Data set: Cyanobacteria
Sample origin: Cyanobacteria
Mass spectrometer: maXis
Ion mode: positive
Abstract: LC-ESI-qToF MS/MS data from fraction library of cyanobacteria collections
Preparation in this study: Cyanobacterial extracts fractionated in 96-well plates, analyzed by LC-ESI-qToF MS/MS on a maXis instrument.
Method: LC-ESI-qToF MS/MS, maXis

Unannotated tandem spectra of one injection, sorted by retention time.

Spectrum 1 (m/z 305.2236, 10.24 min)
303.1388 = 100%
236.9837 = 74%
109.0984 = 72%
303.1048 = 69%
183.1712 = 59%
129.9870 = 58%
154.0866 = 50%
157.1021 = 50%

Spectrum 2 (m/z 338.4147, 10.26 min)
321.3124 = 100%
303.3048 = 33%
142.1213 = 18%
268.2618 = 16%
198.1858 = 14%
296.2971 = 13%
254.2492 = 13%
184.1663 = 12%
240.2320 = 12%
205.1942 = 11%
123.1153 = 11%
212.1975 = 11%
237.2257 = 11%
322.3246 = 11%
177.1649 = 10%
195.1723 = 9%
226.2149 = 9%
336.2522 = 9%
135.1158 = 9%
111.1210 = 9%
125.0953 = 9%
236.2460 = 9%

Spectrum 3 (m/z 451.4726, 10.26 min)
143.1058 = 100%
149.0211 = 95%
261.0112 = 95%
388.2996 = 95%
448.3414 = 91%
449.3625 = 91%
448.2500 = 89%
436.3709 = 82%
279.1603 = 81%
449.1998 = 81%
449.2691 = 81%
431.3484 = 79%
262.8016 = 75%
384.2404 = 75%
171.0999 = 74%
329.1715 = 74%
419.0930 = 74%
435.3759 = 74%
381.2759 = 72%
116.9665 = 70%
235.1433 = 70%
395.2942 = 70%

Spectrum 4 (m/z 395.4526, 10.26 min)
393.2078 = 100%
159.1146 = 39%
145.1026 = 24%
393.2946 = 20%
133.0988 = 15%
255.2117 = 15%
107.0876 = 13%
187.1443 = 13%
215.1830 = 12%
201.1738 = 11%
171.1188 = 11%
239.1801 = 11%
173.1315 = 10%
259.0797 = 10%
147.1174 = 10%
161.0950 = 10%
185.1326 = 10%
299.2637 = 9%
195.1255 = 9%
165.1661 = 9%
242.1989 = 9%
160.1216 = 9%

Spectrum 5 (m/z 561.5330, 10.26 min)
459.3107 = 100%
460.3126 = 91%
275.2068 = 66%
389.2608 = 61%
418.2973 = 60%
547.3227 = 56%
559.3903 = 51%
222.1026 = 50%
200.1295 = 48%
497.4153 = 46%
181.1008 = 44%
497.3665 = 42%
134.0978 = 41%
495.2964 = 41%
288.9183 = 40%
541.4659 = 40%
377.3177 = 40%
530.3193 = 40%
194.1511 = 39%
303.1624 = 38%
256.1607 = 37%
282.0601 = 37%

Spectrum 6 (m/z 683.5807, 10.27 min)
681.3351 = 100%
681.3893 = 99%
681.4838 = 93%
501.3415 = 91%
597.3340 = 85%
139.1091 = 79%
308.2605 = 79%
371.1207 = 79%
371.2012 = 79%
405.3061 = 78%
633.4643 = 78%
394.2031 = 76%
309.1260 = 75%
447.9060 = 75%
136.1238 = 74%
333.1762 = 74%
367.2809 = 72%
273.1985 = 69%
546.4500 = 69%
633.4092 = 69%
385.7630 = 68%
405.2260 = 68%

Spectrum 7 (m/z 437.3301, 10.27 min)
434.3444 = 100%
106.0728 = 98%
149.0211 = 89%
123.1203 = 72%
254.2789 = 54%
377.3177 = 54%
435.2292 = 49%
229.0656 = 48%
320.8688 = 48%
279.1533 = 47%
359.9936 = 46%
381.2431 = 46%
435.1877 = 44%
167.0314 = 42%
209.1490 = 42%
261.1463 = 42%
133.0996 = 41%
351.0945 = 41%
434.4765 = 41%
325.2735 = 40%
351.1951 = 40%
202.9854 = 39%

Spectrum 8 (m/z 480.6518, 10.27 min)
256.2583 = 100%
284.2947 = 60%
477.3924 = 57%
121.1062 = 47%
165.0332 = 47%
275.2710 = 46%
378.6678 = 46%
229.2734 = 44%
167.1487 = 43%
189.1353 = 41%
337.1759 = 41%
127.0680 = 40%
363.3310 = 40%
394.3809 = 40%
271.1633 = 39%
461.3516 = 39%
221.0897 = 39%
478.2747 = 39%
439.2546 = 38%
102.0883 = 37%
273.1064 = 37%
321.2346 = 37%

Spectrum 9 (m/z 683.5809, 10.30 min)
375.2841 = 100%
681.4156 = 71%
681.5734 = 53%
446.3650 = 50%
169.0890 = 49%
663.4512 = 49%
89.0611 = 48%
407.1071 = 45%
614.3445 = 45%
145.0549 = 44%
648.9276 = 44%
121.0608 = 43%
139.1116 = 42%
153.1004 = 41%
583.4575 = 41%
612.4637 = 41%
615.4218 = 41%
111.0797 = 41%
360.1903 = 41%
405.1143 = 41%
617.4205 = 41%
681.5020 = 41%

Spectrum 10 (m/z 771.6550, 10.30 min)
498.9016 = 100%
226.9519 = 66%
769.5284 = 64%
769.4600 = 42%
85.9141 = 38%
655.5106 = 35%
173.0760 = 34%
148.9825 = 34%
707.3983 = 33%
184.8881 = 31%
333.1113 = 31%
441.1775 = 31%
507.1460 = 30%
749.4803 = 30%
509.2812 = 30%
265.9790 = 29%
311.9279 = 29%
430.9647 = 29%
493.3063 = 29%
769.0480 = 28%
293.1481 = 28%
371.3052 = 28%

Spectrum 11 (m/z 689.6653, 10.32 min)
687.4903 = 100%
687.4207 = 93%
686.5322 = 89%
687.3118 = 75%
687.3522 = 72%
686.4501 = 69%
343.1398 = 62%
109.0279 = 59%
203.1729 = 59%
260.2023 = 59%
333.9472 = 58%
382.9980 = 58%
359.2261 = 57%
630.4543 = 57%
633.3052 = 57%
122.9197 = 56%
251.1574 = 53%
279.1874 = 53%
527.4375 = 53%
360.2359 = 52%
383.2745 = 52%
407.3081 = 52%

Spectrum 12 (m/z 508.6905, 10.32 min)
437.2372 = 100%
109.0674 = 74%
441.2961 = 67%
137.0961 = 64%
439.3149 = 64%
354.2375 = 62%
283.1845 = 59%
357.2737 = 59%
258.3025 = 57%
466.4994 = 57%
158.9608 = 56%
471.1034 = 54%
185.0993 = 53%
375.2920 = 52%
400.8407 = 52%
492.5564 = 52%
505.4227 = 52%
179.1810 = 49%
413.2730 = 49%
125.0577 = 48%
451.3876 = 48%
271.3188 = 47%

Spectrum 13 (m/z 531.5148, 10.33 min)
529.3762 = 100%
239.1177 = 73%
251.1164 = 71%
529.1525 = 71%
292.2802 = 68%
111.0923 = 64%
235.1010 = 64%
247.1405 = 64%
181.1628 = 63%
226.9513 = 63%
318.2040 = 63%
492.4541 = 63%
155.1061 = 62%
529.2598 = 60%
344.2280 = 59%
526.0721 = 58%
136.0451 = 56%
151.0712 = 56%
335.3085 = 56%
209.1581 = 55%
234.1593 = 55%
255.1304 = 55%

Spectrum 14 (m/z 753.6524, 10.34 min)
709.3794 = 100%
429.3184 = 84%
557.4784 = 82%
750.1455 = 80%
712.3970 = 77%
673.5217 = 75%
618.5655 = 74%
718.4492 = 74%
165.0897 = 71%
710.3789 = 71%
153.1423 = 70%
710.4849 = 70%
751.4812 = 70%
271.1671 = 69%
333.1696 = 68%
526.3277 = 68%
581.3691 = 66%
242.9234 = 65%
711.3810 = 65%
749.4423 = 65%
750.5054 = 65%
354.2638 = 64%

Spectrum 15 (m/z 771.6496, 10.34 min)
226.9524 = 100%
673.5228 = 54%
566.8837 = 52%
769.4903 = 48%
430.9189 = 43%
362.9234 = 42%
158.9633 = 38%
655.5135 = 36%
515.4292 = 34%
701.4894 = 33%
326.1395 = 32%
245.1240 = 31%
702.4699 = 31%
768.5288 = 31%
479.3273 = 29%
769.9035 = 29%
250.2218 = 29%
273.1497 = 29%
395.3741 = 27%
656.4924 = 27%
688.5121 = 27%
308.8923 = 26%

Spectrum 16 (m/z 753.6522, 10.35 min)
711.3801 = 100%
226.9536 = 95%
750.5085 = 77%
751.4800 = 75%
673.5495 = 66%
751.5333 = 64%
234.9970 = 62%
673.5171 = 59%
455.1955 = 51%
751.3646 = 51%
158.9601 = 50%
712.3793 = 50%
666.3007 = 47%
709.5146 = 46%
750.4411 = 46%
353.2866 = 45%
422.2357 = 45%
318.8428 = 43%
319.2351 = 43%
506.2545 = 42%
708.5045 = 41%
343.2095 = 40%

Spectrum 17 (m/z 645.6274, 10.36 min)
643.4209 = 100%
209.1118 = 97%
643.4692 = 70%
366.1318 = 65%
334.2778 = 61%
205.1144 = 59%
333.2737 = 59%
237.9804 = 58%
362.9331 = 55%
189.1464 = 53%
297.2468 = 53%
405.1622 = 52%
211.0874 = 50%
238.0110 = 50%
467.3402 = 50%
293.1377 = 49%
555.2672 = 49%
357.3109 = 48%
203.1840 = 47%
403.3100 = 47%
167.0331 = 46%
212.1612 = 46%

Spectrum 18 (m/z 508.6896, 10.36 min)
439.3127 = 100%
467.3440 = 76%
226.9476 = 75%
438.2422 = 71%
256.2952 = 70%
197.1179 = 57%
505.3889 = 56%
57.9853 = 54%
452.2415 = 52%
164.1144 = 51%
287.1558 = 51%
491.4097 = 50%
506.3416 = 49%
467.7963 = 48%
142.1364 = 47%
275.2052 = 47%
373.2267 = 47%
492.5462 = 47%
506.4604 = 47%
177.1015 = 45%
230.1179 = 45%
465.5268 = 45%

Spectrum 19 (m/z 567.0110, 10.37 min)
565.4445 = 100%
565.3812 = 22%
362.9288 = 21%
226.9507 = 13%
430.9123 = 13%
547.3530 = 12%
310.2028 = 11%
564.3644 = 10%
158.9622 = 10%
565.3221 = 9%
203.2549 = 8%
564.4357 = 8%
137.1381 = 8%
257.2129 = 7%
288.1783 = 7%
198.9969 = 7%
233.1857 = 7%
340.4137 = 7%
165.0921 = 7%
434.3084 = 7%
548.4271 = 7%
159.1112 = 7%

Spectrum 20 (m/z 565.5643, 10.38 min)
226.9495 = 100%
173.0786 = 89%
158.9635 = 74%
563.4254 = 69%
563.3805 = 66%
235.2059 = 49%
362.9248 = 46%
291.1889 = 41%
430.9125 = 40%
251.1973 = 40%
563.2847 = 40%
547.4347 = 39%
562.4718 = 37%
562.4146 = 33%
184.8881 = 31%
548.4338 = 29%
552.4297 = 29%
305.1407 = 29%
305.1894 = 29%
547.3330 = 29%
198.2286 = 28%
247.1747 = 28%

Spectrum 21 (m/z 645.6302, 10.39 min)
333.2740 = 100%
643.4201 = 41%
226.9518 = 41%
643.4777 = 32%
261.0951 = 26%
506.4383 = 26%
642.4648 = 25%
387.2774 = 23%
286.1150 = 23%
640.1023 = 23%
335.3302 = 21%
404.2337 = 21%
643.8082 = 21%
303.2286 = 20%
349.2407 = 20%
403.2342 = 20%
216.1855 = 19%
421.2021 = 19%
570.4484 = 19%
233.1615 = 19%
331.2545 = 19%
343.2354 = 19%

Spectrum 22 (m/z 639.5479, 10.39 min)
235.1283 = 100%
173.0838 = 86%
569.4119 = 86%
569.3174 = 76%
117.0764 = 74%
292.1677 = 74%
636.5084 = 73%
637.4258 = 73%
473.1134 = 60%
157.0798 = 59%
275.2021 = 58%
333.2831 = 55%
304.2689 = 54%
345.1783 = 54%
393.2126 = 54%
294.2188 = 53%
301.0739 = 53%
571.3850 = 53%
596.4216 = 52%
265.1813 = 51%
383.2431 = 51%
167.1052 = 49%

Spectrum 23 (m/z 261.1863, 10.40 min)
259.2842 = 100%
245.2349 = 64%
259.1195 = 47%
259.1440 = 41%
148.0080 = 40%
187.0455 = 39%
146.8532 = 38%
196.9759 = 38%
237.9624 = 36%

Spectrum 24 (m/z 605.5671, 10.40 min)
602.4726 = 100%
353.2264 = 40%
275.1992 = 38%
603.4724 = 37%
603.3629 = 31%
603.4228 = 30%
265.9589 = 25%
488.2600 = 23%
142.9468 = 23%
456.2286 = 22%
486.4371 = 22%
123.1140 = 21%
212.0602 = 20%
263.2025 = 20%
295.1551 = 20%
415.2659 = 20%
400.9208 = 20%
403.2269 = 20%
539.3675 = 20%
340.0915 = 20%
524.2806 = 20%
603.3147 = 20%

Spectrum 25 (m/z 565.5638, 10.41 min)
226.9507 = 100%
562.4099 = 74%
362.9285 = 54%
430.9040 = 51%
563.4199 = 37%
158.9657 = 30%
521.3190 = 28%
227.0110 = 27%
309.1934 = 27%
321.8599 = 23%
147.0437 = 22%
431.9449 = 22%
123.1228 = 21%
249.1373 = 21%
159.1115 = 20%
141.0949 = 20%
371.2100 = 20%
281.2694 = 19%
563.3158 = 19%
252.8791 = 19%
271.2296 = 19%
365.8852 = 18%

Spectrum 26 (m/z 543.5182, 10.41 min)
541.3773 = 100%
251.2013 = 79%
503.5015 = 75%
543.5180 = 75%
499.3668 = 67%
367.6762 = 59%
163.1526 = 54%
254.1432 = 53%
159.1165 = 52%
165.1206 = 52%
431.2587 = 52%
336.9325 = 51%
264.1653 = 50%
502.5045 = 49%
458.9375 = 48%
540.3430 = 48%
541.3210 = 48%
196.9982 = 47%
474.4481 = 47%
135.0029 = 46%
333.1917 = 46%
503.3554 = 46%

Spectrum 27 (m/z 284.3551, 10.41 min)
237.2202 = 100%
123.0367 = 96%
216.9296 = 87%
268.2989 = 87%
220.2125 = 83%
238.2511 = 76%
139.1165 = 70%
187.0891 = 69%
262.8991 = 69%
200.9839 = 67%
219.2097 = 65%
241.2271 = 65%

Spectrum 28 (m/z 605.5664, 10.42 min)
602.4682 = 100%
603.4590 = 60%
603.3965 = 59%
603.3678 = 42%
546.4102 = 39%
353.2307 = 36%
205.0950 = 34%
149.1432 = 33%
191.0426 = 33%
167.1442 = 31%
180.1068 = 31%
259.2055 = 28%
545.3688 = 28%
587.4054 = 28%
158.9712 = 28%
223.1366 = 28%
541.3735 = 28%
602.3959 = 28%
335.2144 = 27%
209.0750 = 26%
450.9912 = 25%
131.0854 = 25%

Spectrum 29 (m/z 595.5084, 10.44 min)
593.3907 = 100%
592.5048 = 85%
593.4062 = 74%
284.2945 = 69%
184.8888 = 58%
531.4078 = 56%
531.0547 = 52%
525.2994 = 48%
160.1701 = 44%
294.1990 = 44%
467.3373 = 44%
524.8211 = 44%
163.0384 = 44%
531.4583 = 44%
282.7536 = 43%
430.9286 = 43%
456.8370 = 43%
158.9649 = 42%
193.1163 = 42%
205.1235 = 42%
592.4700 = 42%
580.4505 = 41%

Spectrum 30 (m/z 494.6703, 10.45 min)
226.9504 = 100%
312.3220 = 74%
294.9469 = 65%
242.2849 = 55%
492.5500 = 50%
158.9654 = 48%
240.2672 = 46%
417.3774 = 39%
362.9228 = 37%
455.3467 = 37%
226.2594 = 35%
491.4731 = 35%
480.5338 = 31%
430.3217 = 30%
411.1489 = 28%
437.3795 = 28%
270.3204 = 28%
387.2197 = 28%
353.2690 = 27%
377.3655 = 27%
474.2059 = 26%
340.3664 = 26%

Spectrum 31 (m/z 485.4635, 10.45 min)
483.5291 = 100%
482.5381 = 95%
483.2874 = 82%
246.2285 = 56%
277.1438 = 50%
435.4176 = 46%
195.1373 = 44%
451.3759 = 42%
441.2957 = 41%
361.1038 = 40%
483.3395 = 40%
483.4253 = 40%
161.0590 = 39%
419.3228 = 39%
230.1096 = 39%
470.3186 = 39%
482.3359 = 39%
337.1371 = 38%
374.1911 = 38%
319.1281 = 36%
417.2880 = 36%
422.3433 = 36%

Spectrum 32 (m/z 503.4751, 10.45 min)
501.3566 = 100%
437.2352 = 90%
184.8903 = 43%
254.1339 = 33%
298.8657 = 33%
165.0210 = 32%
114.0990 = 32%
466.3185 = 31%
181.1578 = 29%
233.1499 = 29%
342.7020 = 29%
369.2793 = 29%
148.0106 = 28%
273.2587 = 28%
377.2380 = 28%
500.1801 = 28%
500.3370 = 28%
140.0405 = 26%
335.1198 = 26%
500.5309 = 26%
97.0696 = 25%
120.0754 = 24%

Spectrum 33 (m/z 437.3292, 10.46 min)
399.3261 = 100%
320.8645 = 89%
435.4867 = 86%
371.1741 = 74%
435.3246 = 71%
434.2886 = 64%
434.4757 = 63%
286.3042 = 61%
184.8873 = 59%
300.9677 = 58%
400.3636 = 58%
252.8792 = 53%
105.0695 = 50%
401.3636 = 50%
98.0936 = 46%
123.0832 = 46%
162.9927 = 46%
268.9702 = 46%
422.3596 = 45%
265.1690 = 43%
300.8606 = 43%
361.3402 = 43%

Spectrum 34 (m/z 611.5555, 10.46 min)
505.3555 = 100%
609.4208 = 91%
475.3179 = 80%
527.3746 = 79%
608.4504 = 71%
454.3245 = 69%
333.1993 = 63%
149.0606 = 58%
597.4545 = 57%
570.7065 = 55%
441.3026 = 52%
175.1611 = 51%
347.2143 = 51%
600.4506 = 51%
609.3683 = 51%
441.3375 = 50%
207.1060 = 49%
362.2826 = 49%
241.0574 = 48%
467.4320 = 48%
479.2802 = 48%
541.3152 = 48%

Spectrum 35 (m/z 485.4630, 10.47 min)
482.5276 = 100%
483.5362 = 95%
482.2687 = 59%
483.2605 = 42%
483.3533 = 41%
161.0753 = 34%
475.9143 = 30%
107.0818 = 29%
215.1078 = 29%
259.1349 = 29%
278.2179 = 29%
447.3329 = 29%
190.9682 = 28%
224.2763 = 28%
436.0819 = 27%
159.1216 = 26%
141.0888 = 26%
228.9519 = 26%
237.8950 = 25%
319.1457 = 25%
347.1028 = 25%
353.2277 = 25%

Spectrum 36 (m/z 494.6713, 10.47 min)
312.3283 = 100%
242.2799 = 69%
492.5434 = 69%
226.9495 = 48%
427.2997 = 34%
492.4574 = 34%
226.2652 = 31%
492.3575 = 31%
373.2293 = 29%
284.2983 = 28%
463.7909 = 28%
158.9736 = 28%
362.9316 = 26%
480.4437 = 26%
492.3245 = 26%
492.3999 = 25%
268.2657 = 25%
401.7421 = 25%
327.2044 = 24%
239.2411 = 23%
491.3645 = 23%
270.3081 = 22%

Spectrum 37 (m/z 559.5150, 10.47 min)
557.4348 = 100%
556.4251 = 15%
431.2778 = 14%
305.1687 = 12%
420.8781 = 8%
250.1119 = 6%
488.3221 = 6%
184.8885 = 6%
282.3184 = 6%
459.2598 = 5%
556.5399 = 5%
527.6987 = 5%
189.0839 = 5%
91.0571 = 5%
247.1315 = 5%
306.1767 = 5%
530.3256 = 5%
252.2008 = 5%
155.0320 = 4%
252.1236 = 4%
470.4392 = 4%
211.0966 = 4%

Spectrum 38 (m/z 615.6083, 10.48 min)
613.3369 = 100%
613.4437 = 45%
541.3905 = 35%
226.9476 = 34%
506.2692 = 32%
571.4418 = 29%
289.2102 = 23%
233.1225 = 23%
319.2310 = 23%
155.1113 = 22%
264.1589 = 21%
269.3161 = 21%
271.0560 = 21%
150.1264 = 20%
309.2320 = 20%
392.3340 = 20%
588.8975 = 20%
471.3459 = 20%
135.0399 = 19%
348.2344 = 19%
423.3291 = 19%
468.4173 = 19%

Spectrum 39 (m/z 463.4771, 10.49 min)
423.3188 = 100%
445.3683 = 98%
139.0753 = 62%
127.0738 = 36%
177.0879 = 35%
393.2065 = 34%
158.9618 = 34%
319.2949 = 29%
125.0600 = 28%
395.2122 = 27%
373.3125 = 27%
128.1495 = 26%
278.1580 = 26%
446.3673 = 25%
424.3094 = 24%
221.1524 = 24%
232.1482 = 23%
199.1262 = 23%
184.1451 = 22%
175.1135 = 22%
454.2461 = 22%
147.0485 = 21%

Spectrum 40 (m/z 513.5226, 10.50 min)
511.3752 = 100%
243.1779 = 48%
455.3426 = 47%
511.3062 = 41%
425.3906 = 33%
244.7972 = 30%
510.5471 = 30%
125.1312 = 28%
159.1090 = 28%
319.2984 = 28%
473.3003 = 27%
413.3141 = 27%
366.2506 = 26%
511.5651 = 26%
282.3149 = 26%
453.7882 = 26%
184.8938 = 25%
275.8069 = 25%
447.2295 = 25%
452.3990 = 25%
510.3467 = 25%
210.1176 = 25%

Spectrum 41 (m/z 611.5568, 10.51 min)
150.1306 = 100%
609.4026 = 77%
608.3777 = 75%
200.9491 = 67%
441.3370 = 67%
521.4370 = 54%
577.4059 = 54%
215.1048 = 48%
337.1184 = 48%
547.3868 = 48%
233.2226 = 47%
511.4261 = 47%
316.2021 = 46%
97.1107 = 44%
309.1934 = 44%
109.0654 = 43%
497.3324 = 43%
277.1766 = 42%
459.3108 = 42%
545.3833 = 42%
555.2543 = 42%
229.0813 = 41%

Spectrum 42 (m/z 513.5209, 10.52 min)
466.3904 = 100%
226.9521 = 88%
510.6100 = 88%
511.5804 = 70%
511.3505 = 62%
511.5339 = 58%
242.9205 = 56%
510.3558 = 55%
366.7383 = 53%
447.4906 = 50%
462.2751 = 50%
135.1150 = 48%
439.1871 = 48%
510.3462 = 48%
412.7074 = 47%
476.2312 = 47%
477.2869 = 47%
192.0586 = 46%
334.7954 = 45%
464.4123 = 45%
430.3419 = 44%
189.1195 = 43%

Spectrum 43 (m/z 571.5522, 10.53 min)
569.3137 = 100%
569.4114 = 82%
442.3440 = 24%
303.1841 = 19%
568.2892 = 19%
443.3082 = 19%
256.2538 = 18%
382.4068 = 18%
360.2250 = 18%
568.5976 = 18%
293.1759 = 17%
121.0978 = 17%
151.0398 = 17%
289.1120 = 17%
437.2421 = 17%
438.3910 = 17%
189.1632 = 16%
364.9268 = 16%
183.2068 = 16%
385.2915 = 16%
482.3719 = 16%
296.3049 = 16%

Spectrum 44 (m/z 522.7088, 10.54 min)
480.5120 = 100%
520.5854 = 53%
270.3162 = 46%
456.8363 = 41%
520.3582 = 38%
520.4295 = 33%
184.8850 = 32%
450.8089 = 31%
485.3536 = 31%
484.3370 = 28%
481.3877 = 26%
271.1508 = 23%
485.2834 = 23%
227.1428 = 22%
219.1242 = 22%
456.3559 = 22%
471.8035 = 22%
315.7563 = 21%
440.3717 = 21%
522.7087 = 21%
171.1133 = 21%
176.1418 = 21%

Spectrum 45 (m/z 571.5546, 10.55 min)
569.3115 = 100%
569.4160 = 58%
108.0805 = 21%
188.1192 = 17%
553.4250 = 16%
329.2083 = 15%
185.1508 = 14%
454.4051 = 14%
179.1039 = 14%
161.0575 = 13%
248.1739 = 13%
247.1594 = 13%
247.2188 = 13%
158.9584 = 12%
364.9303 = 12%
378.6725 = 12%
173.0919 = 12%
319.2283 = 12%
484.3370 = 12%
498.3355 = 12%
249.0932 = 12%
275.2981 = 12%

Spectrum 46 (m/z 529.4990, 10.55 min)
487.3294 = 100%
375.2041 = 47%
526.2979 = 35%
527.3029 = 27%
319.1451 = 26%
376.2140 = 21%
173.0238 = 20%
527.3724 = 20%
276.2001 = 19%
491.4348 = 18%
123.1161 = 18%
485.3485 = 17%
226.9556 = 16%
355.2458 = 16%
451.2906 = 16%
527.3884 = 16%
223.2047 = 16%
459.4026 = 16%
110.0984 = 16%
209.1121 = 16%
290.2802 = 16%
526.5333 = 16%

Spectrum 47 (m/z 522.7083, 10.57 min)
520.5845 = 100%
271.3229 = 72%
251.2018 = 71%
270.3148 = 66%
485.3566 = 60%
519.4008 = 57%
519.3602 = 54%
410.1914 = 53%
363.1653 = 49%
166.0936 = 45%
254.1369 = 45%
378.9323 = 44%
483.3588 = 44%
129.0906 = 43%
68.9906 = 42%
346.2382 = 42%
123.8702 = 41%
464.5221 = 40%
155.1063 = 39%
259.1957 = 39%
467.2079 = 39%
479.4106 = 39%

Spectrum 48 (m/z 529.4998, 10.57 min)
526.2888 = 100%
375.2092 = 98%
487.3318 = 71%
235.2111 = 53%
226.9464 = 51%
527.4381 = 47%
527.2626 = 47%
111.0799 = 35%
251.2113 = 35%
319.1406 = 35%
396.4157 = 34%
137.0963 = 31%
283.2686 = 31%
289.1086 = 31%
526.5931 = 31%
215.0990 = 30%
277.2197 = 30%
380.1223 = 30%
398.3156 = 30%
423.9597 = 30%
526.8306 = 29%
253.2115 = 29%

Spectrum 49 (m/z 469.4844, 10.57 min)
467.3476 = 100%
467.5400 = 62%
466.5316 = 53%
363.3359 = 18%
265.9601 = 16%
225.1801 = 11%
332.8577 = 11%
213.1453 = 11%
467.2664 = 10%
129.9874 = 10%
360.2854 = 10%
402.2287 = 10%
283.1882 = 9%
323.1571 = 9%
382.1578 = 9%
407.0677 = 9%
466.4083 = 9%
466.8080 = 9%
128.1428 = 9%
226.9451 = 9%
466.3740 = 9%
399.2117 = 8%

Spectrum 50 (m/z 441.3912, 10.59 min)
438.2405 = 100%
439.2373 = 81%
439.3361 = 81%
333.0144 = 76%
427.3495 = 70%
438.3959 = 70%
399.3115 = 66%
149.1336 = 65%
107.0881 = 64%
303.1188 = 64%
437.7629 = 64%
189.1265 = 61%
301.1509 = 59%
201.1620 = 55%
147.1140 = 54%
261.2601 = 54%
259.0841 = 52%
226.9575 = 51%
243.1722 = 49%
357.1544 = 49%
231.0858 = 46%
295.1523 = 46%

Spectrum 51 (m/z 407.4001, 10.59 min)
405.2059 = 100%
283.2903 = 99%
155.0644 = 74%
150.0267 = 72%
205.1922 = 69%
405.1714 = 67%
204.9841 = 65%
152.0981 = 63%
402.7085 = 62%
241.1967 = 60%
162.9852 = 59%
391.3775 = 59%
146.9933 = 58%
149.0243 = 58%
349.1919 = 58%
145.1009 = 54%
156.1391 = 54%
157.0953 = 53%
200.9786 = 53%
163.1428 = 49%
165.1260 = 49%
172.1147 = 49%

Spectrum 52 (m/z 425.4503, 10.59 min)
239.1840 = 100%
245.1060 = 98%
161.1362 = 95%
95.0843 = 90%
157.1053 = 86%
197.1411 = 86%
145.1009 = 85%
411.3718 = 83%
305.1488 = 81%
147.0778 = 78%
422.3642 = 76%
268.2987 = 75%
327.2661 = 75%
378.3716 = 75%
425.4498 = 75%
135.1165 = 73%
189.1608 = 73%
337.1593 = 73%
405.3080 = 71%
409.2915 = 71%
143.0922 = 69%
379.2584 = 69%

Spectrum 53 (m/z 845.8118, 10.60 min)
843.6071 = 100%
226.9488 = 87%
463.1234 = 84%
666.3805 = 75%
286.1699 = 71%
475.3987 = 70%
843.4986 = 70%
261.0704 = 68%
471.2776 = 67%
801.4095 = 67%
189.0158 = 64%
339.1644 = 64%
796.6456 = 64%
213.1196 = 63%
320.9224 = 63%
434.8287 = 63%
456.2848 = 63%
310.1288 = 62%
428.2814 = 62%
441.1791 = 62%
578.3905 = 62%
750.3875 = 62%

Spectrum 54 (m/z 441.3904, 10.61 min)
439.2798 = 100%
439.3276 = 95%
439.2083 = 65%
315.1578 = 62%
438.4334 = 59%
275.1073 = 56%
399.1546 = 53%
435.2229 = 53%
428.2690 = 50%
165.0876 = 48%
306.8891 = 45%
128.9484 = 44%
162.1506 = 44%
201.0322 = 43%
404.7314 = 43%
213.1602 = 40%
345.0860 = 40%
421.4037 = 40%
276.1313 = 39%
277.2732 = 39%
303.8224 = 39%
438.5078 = 39%

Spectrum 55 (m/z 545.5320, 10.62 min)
543.3998 = 100%
482.2517 = 32%
543.4553 = 31%
481.2718 = 30%
502.4897 = 30%
530.4822 = 29%
390.2182 = 26%
515.3177 = 25%
215.0848 = 24%
503.4961 = 24%
175.0691 = 23%
251.2054 = 23%
505.3365 = 23%
526.3702 = 23%
475.3770 = 22%
287.1548 = 22%
434.3268 = 22%
502.3463 = 22%
166.9772 = 21%
227.1973 = 21%
266.2915 = 21%
341.1534 = 21%

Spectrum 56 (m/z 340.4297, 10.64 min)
219.1331 = 100%
206.1563 = 92%
135.0006 = 85%
253.2115 = 80%
287.2373 = 79%
276.9250 = 71%
321.2356 = 70%
133.0863 = 65%
160.1271 = 62%
338.3440 = 62%
325.1632 = 61%
338.1458 = 61%
307.1675 = 59%
243.1066 = 58%
296.2980 = 58%
185.0400 = 56%
191.0929 = 56%
195.9301 = 53%

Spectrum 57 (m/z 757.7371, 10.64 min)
755.4498 = 100%
226.9482 = 83%
753.5377 = 54%
755.6184 = 43%
587.3965 = 40%
573.3377 = 39%
755.5496 = 38%
618.7493 = 38%
209.1209 = 36%
314.0793 = 36%
389.3051 = 36%
646.2603 = 36%
383.2087 = 35%
409.3712 = 35%
506.3362 = 34%
159.0413 = 33%
488.3920 = 33%
216.9238 = 32%
477.3521 = 32%
369.1657 = 31%
209.0432 = 31%
274.8792 = 30%

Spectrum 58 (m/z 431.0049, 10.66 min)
226.9511 = 100%
429.3286 = 52%
227.9508 = 18%
362.9232 = 14%
158.9621 = 13%
90.8862 = 12%
139.9908 = 11%
304.1788 = 11%
428.4035 = 11%
361.1049 = 10%
388.2022 = 10%
429.1768 = 10%
161.0144 = 9%
301.1292 = 9%
158.1065 = 9%
90.9754 = 9%
49.0652 = 9%
397.7315 = 9%
415.1843 = 9%
428.4612 = 9%
265.9693 = 8%
289.9817 = 8%

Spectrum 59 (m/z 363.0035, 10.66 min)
226.9500 = 100%
158.9642 = 23%
361.1475 = 16%
149.0262 = 12%
360.1791 = 11%
361.2558 = 11%
251.2046 = 10%
346.2317 = 10%
360.2773 = 10%
294.2257 = 10%
242.0743 = 9%
90.9772 = 9%
197.0427 = 9%
294.9378 = 9%
322.1808 = 9%
295.0488 = 8%
350.2082 = 8%
245.1955 = 8%
268.3011 = 8%

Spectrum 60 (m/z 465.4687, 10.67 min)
463.7759 = 100%
463.3007 = 31%
171.0533 = 25%
407.3402 = 23%
287.1503 = 22%
362.1795 = 22%
179.0345 = 21%
226.9479 = 21%
265.9578 = 20%
411.1318 = 20%
450.3989 = 19%
149.0262 = 19%
199.0925 = 19%
462.3354 = 19%
450.2089 = 18%
149.1258 = 18%
428.2841 = 18%
187.0565 = 18%
222.1890 = 18%
438.7654 = 18%
462.5012 = 18%
463.3507 = 18%

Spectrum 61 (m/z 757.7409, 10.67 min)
755.4589 = 100%
226.9491 = 90%
249.2155 = 70%
753.5431 = 64%
754.5525 = 62%
477.2775 = 61%
300.0495 = 52%
618.4317 = 51%
755.5655 = 50%
658.5071 = 50%
296.2462 = 48%
446.2197 = 47%
281.1023 = 46%
620.4296 = 45%
356.0523 = 44%
460.9364 = 44%
648.2031 = 44%
430.9070 = 43%
361.3469 = 42%
164.9210 = 41%
390.2513 = 41%
670.3495 = 41%

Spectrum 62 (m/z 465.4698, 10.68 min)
463.2987 = 100%
463.7717 = 46%
463.4029 = 42%
158.9611 = 29%
445.3653 = 28%
463.1802 = 27%
165.1591 = 25%
137.0964 = 24%
149.0245 = 24%
394.3073 = 22%
441.3960 = 22%
237.9534 = 21%
275.1697 = 21%
463.2366 = 21%
195.1373 = 21%
239.0228 = 21%
285.1876 = 21%
51.0473 = 20%
186.8852 = 20%
321.7710 = 20%
226.9639 = 19%
319.3094 = 19%

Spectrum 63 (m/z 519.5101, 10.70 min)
517.3785 = 100%
291.1950 = 60%
516.3146 = 54%
393.1592 = 44%
441.3021 = 43%
270.3138 = 38%
231.1888 = 38%
189.1282 = 37%
134.0963 = 36%
294.2167 = 36%
380.9152 = 36%
206.0340 = 35%
241.0764 = 35%
288.9267 = 35%
317.1981 = 35%
391.3386 = 35%
517.5593 = 34%
271.3221 = 34%
359.3014 = 34%
97.0678 = 33%
184.8971 = 33%
159.1120 = 32%
